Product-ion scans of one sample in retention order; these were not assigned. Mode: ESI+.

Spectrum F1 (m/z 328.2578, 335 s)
|Peak m/z|relative abundance|
|---|---|
|159.066|31|
|168.084|7|
|171.027|6|
|172.072|16|
|173.076|8|
|184.074|16|
|185.009|9|
|185.085|24|
|186.089|7|
|198.094|8|
|209.085|5|
|215.090|8|
|221.096|11|
|245.106|7|
|253.109|5|
|271.125|6|
|273.131|11|
|326.245|100|

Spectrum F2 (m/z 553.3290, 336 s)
|Peak m/z|relative abundance|
|---|---|
|169.046|8|
|185.012|5|
|187.054|7|
|203.022|6|
|211.131|44|
|212.132|8|
|245.035|5|
|263.046|6|
|313.095|9|
|331.140|5|
|357.189|58|
|358.192|12|
|385.224|5|
|407.278|54|
|408.280|13|
|409.171|6|
|409.283|10|
|553.335|100|

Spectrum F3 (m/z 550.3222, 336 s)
|Peak m/z|relative abundance|
|---|---|
|85.026|14|
|137.131|12|
|143.000|14|
|153.123|15|
|158.996|28|
|169.043|20|
|171.136|12|
|179.144|19|
|187.054|28|
|203.022|21|
|205.095|14|
|211.129|57|
|221.106|28|
|263.048|21|
|305.136|25|
|357.189|100|
|391.174|19|
|407.281|83|

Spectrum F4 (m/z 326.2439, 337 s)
|Peak m/z|relative abundance|
|---|---|
|116.986|5|
|159.069|19|
|168.084|4|
|172.073|18|
|184.075|25|
|185.010|4|
|185.080|16|
|186.090|8|
|190.028|5|
|198.096|3|
|203.094|4|
|227.121|4|
|245.110|3|
|263.118|6|
|271.123|6|
|273.128|3|
|274.141|3|
|326.248|100|

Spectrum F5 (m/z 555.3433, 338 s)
|Peak m/z|relative abundance|
|---|---|
|169.045|9|
|187.055|9|
|201.008|8|
|211.130|38|
|239.160|12|
|288.203|9|
|313.093|10|
|333.151|7|
|357.189|62|
|358.189|7|
|383.196|13|
|385.216|23|
|407.280|14|
|409.294|43|
|410.293|13|
|411.210|10|
|553.336|32|
|555.349|100|

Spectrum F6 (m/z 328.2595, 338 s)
|Peak m/z|relative abundance|
|---|---|
|98.973|3|
|143.053|3|
|159.068|25|
|167.041|3|
|172.077|12|
|184.074|7|
|185.086|4|
|203.095|4|
|209.087|3|
|227.082|3|
|229.111|2|
|242.162|3|
|245.102|3|
|246.106|3|
|260.161|3|
|273.135|5|
|326.244|16|
|328.263|100|

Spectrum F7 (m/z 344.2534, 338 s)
|Peak m/z|relative abundance|
|---|---|
|119.036|18|
|130.045|22|
|144.046|53|
|148.067|29|
|153.120|22|
|158.055|75|
|159.066|84|
|162.055|46|
|172.077|20|
|175.061|31|
|186.095|49|
|188.068|34|
|189.172|18|
|214.123|37|
|240.232|27|
|326.250|43|
|341.227|30|
|342.240|100|

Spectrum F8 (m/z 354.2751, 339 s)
|Peak m/z|relative abundance|
|---|---|
|137.071|3|
|152.065|4|
|158.057|4|
|159.063|11|
|160.072|4|
|161.012|3|
|164.959|3|
|172.075|23|
|173.078|12|
|184.074|3|
|186.089|6|
|187.096|3|
|198.091|5|
|207.182|3|
|229.136|4|
|312.234|3|
|352.260|16|
|354.280|100|

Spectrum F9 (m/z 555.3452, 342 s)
|Peak m/z|relative abundance|
|---|---|
|169.043|17|
|187.056|8|
|211.129|47|
|239.160|23|
|270.188|11|
|291.158|8|
|313.102|16|
|314.104|9|
|357.190|55|
|358.194|14|
|385.219|31|
|407.274|13|
|409.294|61|
|410.295|24|
|411.205|11|
|537.352|10|
|553.344|23|
|555.347|100|

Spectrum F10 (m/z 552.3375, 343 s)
|Peak m/z|relative abundance|
|---|---|
|98.973|15|
|181.153|15|
|211.128|48|
|227.098|15|
|239.154|20|
|245.036|16|
|270.183|20|
|313.097|20|
|331.149|18|
|333.165|16|
|340.319|23|
|357.186|50|
|385.215|24|
|409.290|100|
|443.266|18|
|446.948|15|
|535.351|19|
|537.334|16|

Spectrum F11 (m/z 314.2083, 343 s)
|Peak m/z|relative abundance|
|---|---|
|146.059|21|
|147.068|17|
|159.068|7|
|160.018|8|
|161.044|8|
|162.056|9|
|174.066|9|
|175.061|45|
|186.059|30|
|188.071|11|
|189.084|13|
|193.089|8|
|198.090|21|
|199.096|7|
|244.129|10|
|312.202|8|
|312.364|57|
|314.209|100|

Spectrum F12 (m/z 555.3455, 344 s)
|Peak m/z|relative abundance|
|---|---|
|169.045|12|
|187.053|9|
|198.090|6|
|211.128|23|
|239.159|12|
|270.185|5|
|283.258|7|
|313.098|6|
|340.321|7|
|357.190|42|
|358.200|5|
|385.221|14|
|409.287|48|
|410.298|14|
|411.212|12|
|413.214|5|
|553.346|7|
|555.351|100|

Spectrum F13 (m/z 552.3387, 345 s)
|Peak m/z|relative abundance|
|---|---|
|85.025|42|
|153.125|28|
|163.146|39|
|171.139|15|
|177.000|17|
|185.009|23|
|203.019|25|
|211.127|91|
|239.161|42|
|268.170|17|
|313.101|29|
|339.122|28|
|340.316|22|
|357.186|100|
|385.215|39|
|409.295|52|
|411.208|51|
|544.529|18|

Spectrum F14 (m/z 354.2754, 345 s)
|Peak m/z|relative abundance|
|---|---|
|140.148|1|
|159.067|12|
|172.076|24|
|173.081|4|
|184.074|4|
|185.087|4|
|186.088|3|
|189.001|2|
|254.140|1|
|256.166|2|
|273.181|2|
|280.691|2|
|298.214|1|
|312.271|2|
|326.160|1|
|352.097|1|
|352.266|8|
|354.279|100|

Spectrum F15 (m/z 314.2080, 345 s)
|Peak m/z|relative abundance|
|---|---|
|131.963|8|
|146.053|15|
|174.058|7|
|175.060|38|
|176.067|9|
|186.053|33|
|188.067|17|
|189.079|14|
|192.072|7|
|197.087|10|
|200.087|7|
|224.101|8|
|264.113|10|
|285.172|8|
|296.356|8|
|312.199|11|
|312.367|39|
|314.210|100|

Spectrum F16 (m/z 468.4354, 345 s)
|Peak m/z|relative abundance|
|---|---|
|95.087|9|
|102.085|6|
|129.108|7|
|202.102|8|
|213.048|6|
|233.112|10|
|262.127|7|
|267.261|6|
|269.098|9|
|285.215|9|
|307.062|6|
|311.297|41|
|312.282|8|
|328.320|22|
|329.327|8|
|368.354|100|
|369.352|26|
|391.222|7|

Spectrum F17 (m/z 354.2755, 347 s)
|Peak m/z|relative abundance|
|---|---|
|103.066|10|
|159.068|17|
|172.076|25|
|173.082|9|
|181.051|7|
|184.083|7|
|187.026|6|
|187.096|6|
|192.072|9|
|198.153|7|
|215.053|7|
|221.077|6|
|242.152|6|
|258.138|8|
|284.204|9|
|285.172|6|
|303.184|13|
|354.280|100|

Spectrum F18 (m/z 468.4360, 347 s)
|Peak m/z|relative abundance|
|---|---|
|84.076|9|
|102.091|27|
|258.108|6|
|288.118|10|
|311.296|55|
|312.199|6|
|312.294|16|
|313.294|11|
|317.742|14|
|328.314|35|
|330.324|6|
|362.385|7|
|368.356|100|
|369.349|25|
|370.372|9|
|412.378|8|
|438.299|7|
|468.438|34|

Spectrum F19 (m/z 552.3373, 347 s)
|Peak m/z|relative abundance|
|---|---|
|128.985|18|
|153.127|37|
|163.146|20|
|169.046|41|
|173.007|22|
|174.044|18|
|181.159|23|
|187.064|21|
|211.130|69|
|239.160|29|
|240.132|19|
|283.266|21|
|315.174|19|
|340.321|79|
|357.187|100|
|379.671|27|
|385.220|27|
|409.296|90|

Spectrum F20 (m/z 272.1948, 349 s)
|Peak m/z|relative abundance|
|---|---|
|158.057|12|
|159.066|80|
|160.069|14|
|168.080|10|
|172.076|29|
|175.067|15|
|184.077|75|
|185.079|19|
|186.094|13|
|188.056|15|
|189.071|18|
|217.105|9|
|247.989|15|
|270.185|100|

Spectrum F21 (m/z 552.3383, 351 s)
|Peak m/z|relative abundance|
|---|---|
|71.048|18|
|175.055|16|
|203.019|25|
|211.131|57|
|239.162|18|
|245.033|22|
|245.110|16|
|263.044|18|
|291.147|28|
|315.146|16|
|317.132|16|
|340.316|20|
|357.193|85|
|358.190|17|
|385.223|20|
|409.295|100|
|410.312|16|
|443.266|16|

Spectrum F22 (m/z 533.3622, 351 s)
|Peak m/z|relative abundance|
|---|---|
|81.066|6|
|83.085|8|
|93.072|6|
|95.089|7|
|96.090|5|
|97.100|7|
|101.059|5|
|107.083|8|
|109.101|8|
|135.117|35|
|153.126|88|
|154.129|8|
|163.147|94|
|164.148|9|
|171.138|59|
|181.158|100|
|182.165|9|
|199.172|55|

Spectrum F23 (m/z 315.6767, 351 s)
|Peak m/z|relative abundance|
|---|---|
|144.046|14|
|146.060|100|
|147.064|16|
|159.066|66|
|161.076|16|
|162.049|15|
|174.054|16|
|175.058|81|
|176.069|28|
|183.064|15|
|188.068|80|
|189.075|17|
|203.046|15|
|216.130|14|
|252.172|15|
|255.177|15|
|288.985|16|
|313.372|26|

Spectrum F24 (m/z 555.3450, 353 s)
|Peak m/z|relative abundance|
|---|---|
|85.025|9|
|115.036|8|
|187.052|7|
|211.131|21|
|239.165|10|
|255.126|10|
|270.176|9|
|273.202|9|
|286.177|13|
|340.317|15|
|357.194|25|
|358.195|8|
|385.210|8|
|409.292|74|
|410.297|29|
|537.343|18|
|553.338|16|
|555.352|100|

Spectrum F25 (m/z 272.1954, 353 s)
|Peak m/z|relative abundance|
|---|---|
|130.073|7|
|139.109|7|
|146.065|7|
|151.052|8|
|159.068|21|
|172.074|29|
|184.075|51|
|185.072|16|
|186.091|7|
|187.096|11|
|188.069|8|
|189.063|10|
|215.128|10|
|228.098|8|
|248.240|7|
|255.076|7|
|270.180|44|
|272.199|100|

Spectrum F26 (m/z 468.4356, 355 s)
|Peak m/z|relative abundance|
|---|---|
|79.051|8|
|81.070|6|
|85.061|5|
|102.092|8|
|123.117|12|
|214.017|7|
|215.053|6|
|232.169|5|
|234.135|8|
|311.293|52|
|312.296|22|
|314.357|7|
|328.312|16|
|345.135|6|
|354.337|5|
|368.353|100|
|369.352|54|
|394.367|6|

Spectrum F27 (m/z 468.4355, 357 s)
|Peak m/z|relative abundance|
|---|---|
|85.102|6|
|102.090|13|
|103.099|5|
|219.214|6|
|233.112|5|
|271.120|5|
|284.226|4|
|311.296|48|
|312.297|16|
|313.269|8|
|328.326|23|
|329.299|4|
|334.166|6|
|368.349|100|
|369.351|16|
|370.368|11|
|412.385|4|
|451.434|4|

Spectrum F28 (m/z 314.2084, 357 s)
|Peak m/z|relative abundance|
|---|---|
|127.110|8|
|146.059|14|
|147.065|7|
|172.074|13|
|174.051|15|
|175.063|26|
|176.065|8|
|185.079|7|
|186.067|9|
|189.076|7|
|201.099|9|
|202.084|10|
|255.116|7|
|293.165|11|
|298.214|7|
|311.192|19|
|312.359|11|
|314.211|100|

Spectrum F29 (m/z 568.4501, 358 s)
|Peak m/z|relative abundance|
|---|---|
|102.092|12|
|135.116|9|
|184.074|7|
|239.164|12|
|240.133|7|
|241.141|7|
|271.183|7|
|280.136|7|
|282.204|7|
|284.187|8|
|311.295|19|
|312.207|9|
|313.206|9|
|316.120|8|
|368.353|100|
|369.158|10|
|369.360|36|
|413.246|7|

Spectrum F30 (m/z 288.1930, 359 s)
|Peak m/z|relative abundance|
|---|---|
|146.060|21|
|147.065|20|
|158.056|8|
|159.065|22|
|162.055|10|
|172.074|13|
|175.062|100|
|176.066|13|
|184.071|12|
|186.055|62|
|188.070|29|
|189.077|15|
|198.096|12|
|200.071|15|
|201.071|10|
|202.082|19|
|270.180|8|
|286.180|85|

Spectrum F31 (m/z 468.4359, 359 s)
|Peak m/z|relative abundance|
|---|---|
|85.061|8|
|102.094|9|
|156.036|9|
|175.064|9|
|184.169|13|
|189.177|7|
|219.177|15|
|230.212|8|
|233.142|8|
|311.295|37|
|312.298|20|
|313.304|13|
|328.319|21|
|329.195|8|
|368.354|100|
|369.356|22|
|370.349|16|
|468.441|52|

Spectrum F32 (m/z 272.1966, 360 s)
|Peak m/z|relative abundance|
|---|---|
|146.057|8|
|147.060|10|
|158.057|20|
|159.067|19|
|160.067|8|
|172.073|31|
|175.064|23|
|184.074|50|
|185.084|21|
|188.074|6|
|199.096|6|
|209.980|6|
|212.128|10|
|244.174|6|
|256.125|8|
|258.189|20|
|270.187|35|
|272.200|100|

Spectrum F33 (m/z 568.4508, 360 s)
|Peak m/z|relative abundance|
|---|---|
|70.063|8|
|170.048|7|
|231.112|8|
|274.204|7|
|286.188|8|
|296.192|15|
|308.169|7|
|311.298|25|
|312.306|7|
|317.197|8|
|329.125|8|
|368.351|100|
|369.350|17|
|423.210|7|
|427.228|8|
|439.224|8|
|440.210|8|
|566.371|9|

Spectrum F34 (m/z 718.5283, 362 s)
|Peak m/z|relative abundance|
|---|---|
|108.083|8|
|109.097|9|
|195.167|9|
|239.243|11|
|254.160|7|
|265.258|8|
|283.270|11|
|309.311|10|
|312.143|9|
|313.281|15|
|322.223|10|
|385.218|11|
|391.159|7|
|409.294|10|
|415.738|8|
|577.517|100|
|578.520|20|
|579.510|9|

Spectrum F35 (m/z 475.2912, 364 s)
|Peak m/z|relative abundance|
|---|---|
|170.989|7|
|175.013|9|
|176.153|7|
|190.072|7|
|205.067|7|
|219.082|8|
|251.046|61|
|252.042|15|
|257.228|7|
|259.092|8|
|307.107|100|
|308.118|19|
|331.210|7|
|356.199|7|
|363.171|79|
|405.162|6|
|442.406|7|
|473.100|7|

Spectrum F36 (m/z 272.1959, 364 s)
|Peak m/z|relative abundance|
|---|---|
|147.068|8|
|156.076|15|
|159.065|48|
|160.034|13|
|168.084|11|
|172.075|65|
|175.059|9|
|176.068|10|
|184.073|79|
|185.076|12|
|186.086|16|
|215.175|11|
|244.189|10|
|258.186|21|
|259.195|17|
|268.168|10|
|270.181|61|
|272.199|100|

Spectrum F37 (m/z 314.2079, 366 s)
|Peak m/z|relative abundance|
|---|---|
|117.055|8|
|147.070|13|
|160.035|8|
|175.059|60|
|176.069|15|
|186.058|13|
|188.069|21|
|189.080|22|
|230.115|9|
|241.092|10|
|249.135|8|
|255.972|12|
|260.181|8|
|261.159|8|
|284.194|9|
|312.204|12|
|312.362|9|
|314.211|100|

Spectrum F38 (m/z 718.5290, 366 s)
|Peak m/z|relative abundance|
|---|---|
|135.108|19|
|137.124|7|
|179.169|8|
|197.042|8|
|211.099|7|
|265.256|20|
|272.181|11|
|276.192|7|
|282.275|13|
|303.943|9|
|309.300|12|
|313.275|12|
|364.171|9|
|575.492|9|
|577.520|100|
|578.525|55|
|579.518|8|
|580.515|8|

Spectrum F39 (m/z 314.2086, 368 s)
|Peak m/z|relative abundance|
|---|---|
|69.063|7|
|146.088|10|
|147.065|8|
|159.062|7|
|160.067|7|
|172.074|8|
|174.050|13|
|175.063|53|
|186.056|20|
|187.052|8|
|188.066|25|
|189.052|9|
|197.069|8|
|200.078|7|
|202.075|7|
|203.091|7|
|230.120|9|
|314.211|100|

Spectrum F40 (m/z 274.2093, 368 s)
|Peak m/z|relative abundance|
|---|---|
|143.053|8|
|146.088|6|
|147.066|6|
|159.070|21|
|167.061|8|
|172.079|6|
|174.087|9|
|175.063|38|
|186.060|7|
|202.075|8|
|230.149|9|
|244.164|6|
|245.174|16|
|258.186|28|
|259.189|16|
|260.199|6|
|272.200|81|
|274.212|100|

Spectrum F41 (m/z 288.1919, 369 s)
|Peak m/z|relative abundance|
|---|---|
|122.059|2|
|146.063|3|
|147.066|9|
|150.043|2|
|158.057|4|
|160.069|3|
|162.048|7|
|175.062|53|
|179.067|2|
|186.056|31|
|187.061|5|
|188.070|11|
|189.074|3|
|198.096|3|
|200.073|4|
|202.082|3|
|286.179|45|
|288.195|100|

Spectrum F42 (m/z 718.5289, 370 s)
|Peak m/z|relative abundance|
|---|---|
|135.123|8|
|139.101|8|
|189.071|10|
|199.060|8|
|239.236|16|
|250.081|8|
|255.167|8|
|265.252|41|
|309.166|8|
|309.289|8|
|313.272|19|
|339.288|14|
|355.682|8|
|400.058|9|
|473.307|10|
|519.260|16|
|577.519|100|
|578.521|29|

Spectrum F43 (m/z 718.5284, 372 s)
|Peak m/z|relative abundance|
|---|---|
|83.085|9|
|85.102|13|
|149.131|11|
|183.167|10|
|208.854|8|
|216.064|10|
|236.070|9|
|239.240|8|
|247.247|13|
|265.264|8|
|282.284|15|
|308.281|8|
|313.267|16|
|409.295|11|
|410.284|9|
|577.519|100|
|578.533|37|
|579.512|10|

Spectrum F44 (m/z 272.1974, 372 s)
|Peak m/z|relative abundance|
|---|---|
|146.057|8|
|159.067|65|
|160.075|9|
|168.067|10|
|171.064|8|
|172.074|26|
|173.082|9|
|174.078|9|
|176.063|10|
|177.034|10|
|184.077|29|
|185.076|10|
|199.060|7|
|202.075|9|
|203.128|10|
|223.234|9|
|270.183|54|
|272.198|100|

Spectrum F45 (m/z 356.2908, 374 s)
|Peak m/z|relative abundance|
|---|---|
|120.081|4|
|159.062|7|
|168.166|3|
|172.078|14|
|173.070|3|
|186.094|7|
|256.084|3|
|256.166|3|
|270.197|3|
|287.167|4|
|297.135|4|
|308.303|3|
|354.275|5|
|356.293|100|

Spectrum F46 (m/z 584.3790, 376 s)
|Peak m/z|relative abundance|
|---|---|
|84.082|7|
|102.088|9|
|123.117|10|
|169.044|13|
|184.169|8|
|239.155|7|
|241.170|7|
|311.292|31|
|332.370|8|
|368.349|25|
|385.221|33|
|412.208|7|
|437.321|18|
|438.342|12|
|439.233|7|
|440.236|19|
|457.316|8|
|584.382|100|

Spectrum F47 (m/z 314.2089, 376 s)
|Peak m/z|relative abundance|
|---|---|
|117.055|8|
|146.056|11|
|147.068|7|
|159.060|5|
|161.052|8|
|172.074|19|
|174.053|11|
|175.063|9|
|176.072|10|
|184.082|11|
|186.057|6|
|188.075|13|
|201.079|5|
|202.089|5|
|214.082|6|
|216.106|5|
|226.081|10|
|314.207|100|

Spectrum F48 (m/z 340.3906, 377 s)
|Peak m/z|relative abundance|
|---|---|
|123.011|11|
|123.110|8|
|130.998|10|
|140.012|8|
|177.017|9|
|185.052|14|
|188.082|7|
|202.102|7|
|212.081|6|
|246.065|6|
|255.126|7|
|258.169|7|
|267.156|6|
|275.165|8|
|287.124|12|
|291.145|8|
|340.394|100|

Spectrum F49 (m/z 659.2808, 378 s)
|Peak m/z|relative abundance|
|---|---|
|168.009|7|
|168.075|7|
|204.073|7|
|300.187|6|
|301.160|6|
|311.197|6|
|319.198|10|
|333.976|6|
|356.211|7|
|402.408|6|
|414.179|6|
|526.899|6|
|527.177|6|
|527.308|8|
|538.462|5|
|639.329|9|
|657.393|6|
|659.289|100|

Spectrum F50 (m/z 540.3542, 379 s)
|Peak m/z|relative abundance|
|---|---|
|166.078|13|
|259.153|6|
|316.970|5|
|317.129|6|
|333.208|6|
|337.211|5|
|338.793|9|
|340.308|7|
|342.239|5|
|355.081|8|
|426.384|5|
|432.765|5|
|440.209|8|
|498.270|5|
|522.271|6|
|537.392|7|
|540.359|100|

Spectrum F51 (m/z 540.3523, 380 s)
|Peak m/z|relative abundance|
|---|---|
|155.034|6|
|172.073|6|
|257.176|6|
|259.112|6|
|260.170|8|
|270.186|6|
|286.183|12|
|287.188|6|
|289.179|6|
|302.155|5|
|304.687|8|
|321.273|5|
|341.296|6|
|520.378|6|
|522.547|6|
|538.272|5|
|538.384|6|
|540.359|100|

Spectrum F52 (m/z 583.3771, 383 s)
|Peak m/z|relative abundance|
|---|---|
|102.091|10|
|219.172|8|
|239.159|30|
|243.154|8|
|267.198|8|
|270.179|13|
|271.193|8|
|272.201|10|
|286.175|12|
|296.204|12|
|298.216|7|
|327.150|8|
|368.361|25|
|383.168|7|
|385.218|21|
|413.255|15|
|437.322|59|
|583.379|100|

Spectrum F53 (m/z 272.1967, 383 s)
|Peak m/z|relative abundance|
|---|---|
|88.073|6|
|121.047|5|
|122.108|6|
|146.057|6|
|156.075|8|
|159.067|38|
|160.071|16|
|167.077|7|
|168.094|7|
|172.072|25|
|175.058|13|
|184.073|16|
|185.085|13|
|186.092|12|
|226.080|7|
|229.129|9|
|270.182|50|
|272.198|100|

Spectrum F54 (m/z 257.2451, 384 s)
|Peak m/z|relative abundance|
|---|---|
|119.049|9|
|133.049|9|
|144.045|7|
|147.065|13|
|154.067|11|
|159.056|11|
|175.064|100|
|176.085|7|
|184.069|5|
|186.055|22|
|189.080|8|
|196.076|9|
|198.099|9|
|200.204|7|
|202.084|9|

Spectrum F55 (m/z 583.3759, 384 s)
|Peak m/z|relative abundance|
|---|---|
|211.126|9|
|239.159|25|
|266.146|11|
|270.181|9|
|272.191|10|
|286.175|9|
|288.191|8|
|298.210|13|
|301.226|9|
|314.207|12|
|368.346|16|
|385.213|35|
|386.218|18|
|407.332|9|
|413.245|9|
|437.321|72|
|563.365|14|
|583.381|100|

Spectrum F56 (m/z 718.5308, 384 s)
|Peak m/z|relative abundance|
|---|---|
|81.070|4|
|97.100|5|
|109.104|5|
|111.112|3|
|163.137|3|
|239.236|25|
|247.243|5|
|257.023|3|
|265.258|13|
|280.260|4|
|282.276|8|
|308.292|13|
|313.272|7|
|577.516|100|
|578.518|38|
|579.521|14|
|580.518|4|

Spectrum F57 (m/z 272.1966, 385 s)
|Peak m/z|relative abundance|
|---|---|
|131.056|6|
|144.084|5|
|158.057|6|
|159.068|44|
|160.066|7|
|168.082|18|
|171.105|4|
|172.072|12|
|173.085|16|
|175.060|12|
|176.074|5|
|184.075|51|
|185.084|10|
|188.068|6|
|198.090|5|
|270.183|39|
|272.199|100|

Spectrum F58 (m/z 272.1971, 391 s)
|Peak m/z|relative abundance|
|---|---|
|159.064|24|
|160.066|3|
|170.089|4|
|172.073|21|
|175.065|11|
|182.099|3|
|184.071|15|
|185.079|17|
|186.092|6|
|188.065|3|
|198.083|6|
|199.096|7|
|229.110|4|
|248.933|4|
|255.167|2|
|259.204|5|
|270.185|31|
|272.200|100|

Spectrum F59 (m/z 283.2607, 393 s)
|Peak m/z|relative abundance|
|---|---|
|79.051|16|
|92.035|13|
|104.046|14|
|106.051|16|
|107.084|12|
|119.061|12|
|120.090|16|
|135.115|12|
|146.058|19|
|163.139|14|
|175.062|44|
|183.060|14|
|184.081|24|
|186.051|50|
|188.067|23|
|198.090|13|
|226.095|100|
|227.100|44|

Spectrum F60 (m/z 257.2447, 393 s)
|Peak m/z|relative abundance|
|---|---|
|83.091|14|
|146.072|16|
|147.064|36|
|159.071|14|
|162.055|31|
|175.062|100|
|186.056|38|
|188.068|51|
|189.080|18|
|198.099|27|
|204.119|11|
|214.114|21|

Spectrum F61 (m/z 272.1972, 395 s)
|Peak m/z|relative abundance|
|---|---|
|106.064|4|
|145.055|6|
|159.067|38|
|160.066|5|
|162.056|3|
|171.113|4|
|172.077|18|
|175.059|3|
|176.060|4|
|178.087|5|
|183.063|5|
|184.077|20|
|185.078|13|
|186.077|4|
|188.073|4|
|206.961|4|
|270.187|30|
|272.201|100|

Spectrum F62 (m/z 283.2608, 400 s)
|Peak m/z|relative abundance|
|---|---|
|95.086|15|
|120.053|12|
|129.072|20|
|160.066|17|
|175.057|36|
|183.063|17|
|186.055|100|
|188.073|18|
|198.089|18|
|201.079|17|
|226.115|23|
|258.158|15|
|281.299|16|

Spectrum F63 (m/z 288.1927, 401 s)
|Peak m/z|relative abundance|
|---|---|
|146.055|7|
|156.083|3|
|158.055|8|
|159.067|7|
|162.056|4|
|173.087|3|
|174.061|7|
|175.060|55|
|176.067|5|
|184.079|4|
|186.054|29|
|187.057|8|
|188.069|12|
|189.080|3|
|198.093|3|
|200.072|4|
|286.178|34|
|288.196|100|

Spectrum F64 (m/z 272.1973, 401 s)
|Peak m/z|relative abundance|
|---|---|
|146.057|10|
|158.057|4|
|159.066|62|
|160.069|8|
|168.083|6|
|169.085|4|
|172.075|25|
|175.063|18|
|183.063|7|
|184.074|26|
|185.079|10|
|186.061|5|
|188.064|6|
|189.080|4|
|228.098|5|
|258.189|4|
|270.183|51|
|272.199|100|

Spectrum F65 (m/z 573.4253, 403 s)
|Peak m/z|relative abundance|
|---|---|
|132.044|56|
|137.123|47|
|172.077|58|
|230.027|44|
|245.166|54|
|256.145|47|
|260.165|100|
|266.012|51|
|272.202|49|
|286.177|77|
|288.193|49|
|295.183|60|
|303.176|47|
|311.344|72|
|331.140|63|
|471.271|47|
|526.518|53|
|571.360|46|

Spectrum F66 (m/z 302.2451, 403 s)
|Peak m/z|relative abundance|
|---|---|
|94.064|8|
|101.019|10|
|116.071|9|
|146.057|9|
|159.064|9|
|172.074|23|
|174.053|7|
|175.066|14|
|186.089|8|
|189.080|7|
|218.187|10|
|230.149|15|
|240.132|8|
|245.179|9|
|286.218|30|
|287.226|37|
|300.223|14|
|302.246|100|

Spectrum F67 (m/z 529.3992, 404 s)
|Peak m/z|relative abundance|
|---|---|
|110.073|42|
|149.131|53|
|175.072|42|
|212.119|47|
|225.085|65|
|229.149|51|
|233.122|37|
|244.957|47|
|259.123|63|
|271.204|65|
|288.205|61|
|357.174|47|
|372.206|37|
|390.302|44|
|486.474|37|
|489.177|40|
|525.846|49|
|527.295|100|

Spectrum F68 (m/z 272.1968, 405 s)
|Peak m/z|relative abundance|
|---|---|
|130.059|6|
|147.060|7|
|151.115|4|
|156.084|4|
|159.068|36|
|160.067|4|
|172.074|17|
|173.079|9|
|175.061|10|
|176.066|5|
|184.071|32|
|185.084|19|
|188.072|5|
|196.077|4|
|199.096|5|
|222.150|5|
|270.186|38|
|272.199|100|

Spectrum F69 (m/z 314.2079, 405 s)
|Peak m/z|relative abundance|
|---|---|
|146.061|27|
|147.065|30|
|158.057|22|
|170.098|26|
|172.070|36|
|173.079|42|
|174.053|53|
|175.058|74|
|183.072|21|
|186.054|39|
|188.071|100|
|190.072|28|
|198.099|52|
|212.110|33|
|228.098|24|
|311.209|22|
|312.203|37|
|312.333|22|

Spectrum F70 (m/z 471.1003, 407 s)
|Peak m/z|relative abundance|
|---|---|
|116.051|39|
|128.147|6|
|172.114|100|
|177.110|5|
|273.149|5|
|280.115|5|
|286.026|10|
|288.021|5|
|302.178|5|
|305.133|10|
|311.276|5|
|315.168|8|
|368.355|7|
|401.692|6|
|412.327|5|
|469.426|5|

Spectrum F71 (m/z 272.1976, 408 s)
|Peak m/z|relative abundance|
|---|---|
|130.066|5|
|146.057|5|
|156.092|4|
|159.066|49|
|160.070|16|
|165.138|5|
|172.075|39|
|173.079|6|
|175.063|9|
|183.072|11|
|184.077|26|
|185.082|37|
|186.065|7|
|188.065|6|
|199.101|5|
|212.100|5|
|270.182|50|
|272.200|100|

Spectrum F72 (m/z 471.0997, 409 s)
|Peak m/z|relative abundance|
|---|---|
|116.053|17|
|126.923|6|
|144.076|6|
|172.115|100|
|173.121|5|
|174.128|6|
|192.062|5|
|214.120|5|
|217.143|5|
|234.038|7|
|284.022|6|
|286.037|10|
|310.860|5|
|320.726|6|
|327.289|7|
|369.371|5|
|427.293|8|
|469.385|11|

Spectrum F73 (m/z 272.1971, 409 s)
|Peak m/z|relative abundance|
|---|---|
|96.052|4|
|110.937|4|
|146.080|3|
|159.066|27|
|160.064|9|
|168.087|5|
|172.076|20|
|175.064|7|
|184.075|38|
|185.082|9|
|186.088|13|
|187.093|5|
|188.071|6|
|198.095|3|
|202.093|4|
|213.160|3|
|270.184|30|
|272.201|100|

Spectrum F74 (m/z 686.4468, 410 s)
|Peak m/z|relative abundance|
|---|---|
|127.146|15|
|133.086|11|
|166.090|17|
|173.112|9|
|179.084|14|
|219.101|17|
|261.169|13|
|274.183|13|
|288.202|10|
|289.169|8|
|294.308|10|
|299.084|12|
|331.175|13|
|398.301|9|
|421.227|12|
|474.001|16|
|482.308|12|
|686.454|100|

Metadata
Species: Pseudomonas aeruginosa
Mass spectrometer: microTOF LC
Study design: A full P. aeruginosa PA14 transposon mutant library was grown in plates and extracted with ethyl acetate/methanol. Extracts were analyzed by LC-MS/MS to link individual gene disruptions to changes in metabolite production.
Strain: PA14
Genotype: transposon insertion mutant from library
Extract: ethyl acetate/methanol
Study: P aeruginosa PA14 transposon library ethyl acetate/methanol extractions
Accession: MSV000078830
